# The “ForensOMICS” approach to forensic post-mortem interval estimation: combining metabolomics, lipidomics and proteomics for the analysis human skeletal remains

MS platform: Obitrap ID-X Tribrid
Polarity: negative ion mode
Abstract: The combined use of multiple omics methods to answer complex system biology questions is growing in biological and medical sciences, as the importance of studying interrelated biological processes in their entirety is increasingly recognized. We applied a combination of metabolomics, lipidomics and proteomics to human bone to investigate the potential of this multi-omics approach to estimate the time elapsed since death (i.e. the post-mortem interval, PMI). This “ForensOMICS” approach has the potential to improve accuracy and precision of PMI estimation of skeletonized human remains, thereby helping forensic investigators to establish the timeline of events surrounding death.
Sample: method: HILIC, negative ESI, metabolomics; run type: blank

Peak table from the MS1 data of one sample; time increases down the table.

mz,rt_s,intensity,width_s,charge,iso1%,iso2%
408.906,236,7.3e3,2,-,-,-
512.896,236,7.6e3,21,-,-,-
394.891,237,2.5e4,224,-,-,-
316.726,237,1.0e4,10,-,-,-
326.903,238,2.7e4,225,-,-,-
148.904,238,1.1e4,7,-,-,-
176.817,238,6.1e4,13,-,-,-
124.040,238,4.7e4,4,-,-,-
180.813,238,4.3e4,13,-,-,-
118.993,238,3.8e4,3,-,-,-
265.750,238,1.5e4,10,-,-,-
240.911,238,9.1e3,18,-,-,-
187.134,238,8.5e3,13,-,-,-
213.826,238,3.3e4,13,-,-,-
264.742,238,2.8e4,11,-,-,-
199.043,238,2.3e4,3,-,-,-
199.824,238,2.1e4,9,-,-,-
279.163,238,1.7e4,1,-,-,-
218.952,239,1.2e4,4,-,-,-
165.894,239,5.8e4,7,-,-,-
211.827,239,2.3e4,13,-,-,-
203.820,239,9.5e3,9,-,-,-
215.825,239,2.2e4,12,-,-,-
296.929,239,1.5e4,5,-,-,-
163.897,240,6.4e4,6,-,-,-
220.767,240,5.7e4,6,-,-,-
169.850,240,4.2e4,9,-,-,-
167.852,240,3.0e4,8,-,-,-
270.738,240,2.6e4,9,-,-,-
311.697,240,1.6e4,3,-,-,-
226.761,240,2.6e4,6,-,-,-
392.819,240,1.4e4,5,-,-,-
216.954,240,9.9e3,8,-,-,-
303.886,240,9.5e3,8,-,-,-
254.882,240,1.7e4,7,-,-,-
171.848,240,1.5e4,7,-,-,-
294.931,240,1.5e4,6,-,-,-
182.810,240,1.0e4,11,-,-,-
204.944,240,8.9e3,20,-,-,-
252.884,240,1.6e4,6,-,-,-
